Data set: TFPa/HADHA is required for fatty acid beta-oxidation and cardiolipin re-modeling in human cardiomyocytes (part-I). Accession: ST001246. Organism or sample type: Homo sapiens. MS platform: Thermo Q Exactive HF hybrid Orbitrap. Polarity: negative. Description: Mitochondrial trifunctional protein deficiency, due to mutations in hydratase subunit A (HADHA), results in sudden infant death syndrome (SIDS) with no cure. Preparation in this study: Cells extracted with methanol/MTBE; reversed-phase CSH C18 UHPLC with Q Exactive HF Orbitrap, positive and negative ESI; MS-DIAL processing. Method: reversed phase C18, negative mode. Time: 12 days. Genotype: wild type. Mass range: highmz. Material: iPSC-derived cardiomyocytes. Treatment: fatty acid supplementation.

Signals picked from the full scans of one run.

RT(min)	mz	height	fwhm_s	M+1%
5.11	1538.0969	1.2e5	3	92
5.11	1456.0399	5.1e4	2	122
5.11	1694.1576	4.7e4	4	92
5.11	1965.9258	4.3e4	3	51
5.11	1573.6374	4.2e4	2	82
5.11	1490.0556	4.1e4	5	-
5.11	1966.4296	3.2e4	3	40
5.11	1683.1809	3.2e4	3	110
5.11	1569.6360	3.0e4	3	54
5.11	1959.4184	2.2e4	3	143
5.11	1680.1395	2.1e4	3	-
5.11	1977.4232	2.0e4	2	126
5.11	1555.6277	2.0e4	2	77
5.11	1981.9257	1.9e4	2	91
5.11	1439.0482	1.8e4	2	-
5.11	1876.2785	1.7e4	2	135
5.11	1311.8839	1.7e4	3	104
5.11	1322.0613	6.7e4	2	83
5.11	1296.0446	6.4e4	3	100
5.11	1442.1058	4.9e4	2	103
5.11	1564.6328	4.6e4	2	75
5.11	1353.9256	4.2e4	3	95
5.11	1387.0620	3.7e4	3	100
5.11	1577.6404	3.2e4	3	62
5.11	1517.0781	2.7e4	3	-
5.11	1502.1580	2.5e4	2	62
5.11	1264.8665	2.4e4	2	-
5.11	1519.0931	2.1e4	3	-
5.11	1589.6383	1.9e4	2	81
5.11	1698.1648	1.9e4	5	114
5.11	1974.4293	1.8e4	2	71
5.11	1415.0113	1.7e4	3	84
5.12	1894.2898	2.6e4	2	112
5.12	1278.8134	1.2e5	4	-
5.12	1456.0734	4.4e4	2	108
5.12	1793.2329	3.1e4	3	-
5.12	1543.1016	2.9e4	2	132
5.13	1239.8406	2.3e4	3	69
5.13	1265.8681	2.1e4	3	-
5.13	1982.4304	1.9e4	3	67
5.13	1593.1290	3.1e4	1	-
5.13	1504.0318	5.8e4	2	94
5.13	1592.0735	2.8e4	1	-
5.14	1657.1556	1.7e4	7	-
5.14	1614.1069	8.7e4	1	108
5.14	1564.1164	8.5e4	4	106
5.14	1716.1837	3.0e4	4	90
5.14	1552.0424	3.0e4	2	148
5.14	1792.2308	2.7e4	3	-
5.14	1264.0196	2.6e4	2	91
5.14	1902.2956	2.5e4	2	99
5.14	1562.0791	2.2e4	2	-
5.14	1685.1486	1.9e4	1	-
5.14	1794.2404	1.7e4	2	-
5.14	1619.1651	6.5e4	3	-
5.14	1702.1692	4.8e4	5	97
5.14	1655.1695	2.3e4	5	-
5.14	1973.9273	1.9e4	4	-
5.15	1656.1484	2.4e4	6	-
5.15	1697.1460	1.7e4	5	-
5.15	1710.1698	3.8e4	3	111
5.15	1294.0300	3.4e4	3	80
5.15	1724.1877	2.2e4	3	119
5.15	1646.1774	1.3e5	3	80
5.15	1728.1797	3.1e4	3	87
5.15	1720.1763	2.5e4	3	-
5.16	1484.0949	3.0e4	1	-
5.16	1591.1184	2.2e4	3	-
5.16	1641.1730	1.7e4	3	-
5.17	1510.1141	7.6e4	3	43
5.17	1721.1796	1.9e4	3	-
5.17	1701.1905	3.1e4	2	-
5.17	1718.1822	2.6e4	5	-
5.17	1639.1821	6.8e4	6	55
5.17	1664.1841	5.3e4	3	61
5.17	1686.1730	4.6e4	2	99
5.17	1704.1729	4.5e4	4	-
5.17	1692.1811	2.3e4	2	83
5.17	1706.1705	2.3e4	3	-
5.17	1696.1452	2.1e4	3	-
5.17	1962.4362	1.7e4	2	-
5.17	1588.1297	2.9e4	2	71
5.18	1719.1802	1.9e4	5	-
5.18	1614.1578	4.2e4	1	-
5.18	1705.1772	3.4e4	3	-
5.18	1700.1892	3.1e4	3	-
5.18	1666.1736	2.0e4	3	60
5.18	1707.1803	1.9e4	2	62
5.18	1673.1685	1.8e4	3	-
5.18	1578.1113	1.1e5	2	96
5.18	1592.1680	1.1e5	2	99
5.18	1663.1836	6.7e4	3	-
5.18	1650.1744	4.5e4	3	74
5.18	1297.8351	2.8e4	3	81
5.18	1655.1225	2.4e4	2	-
5.18	1681.1532	1.9e4	3	64
5.18	1519.1152	1.9e4	1	69
5.18	1479.9800	1.8e4	9	32
5.18	1941.9336	1.7e4	2	40
5.18	1676.1843	4.4e4	2	105
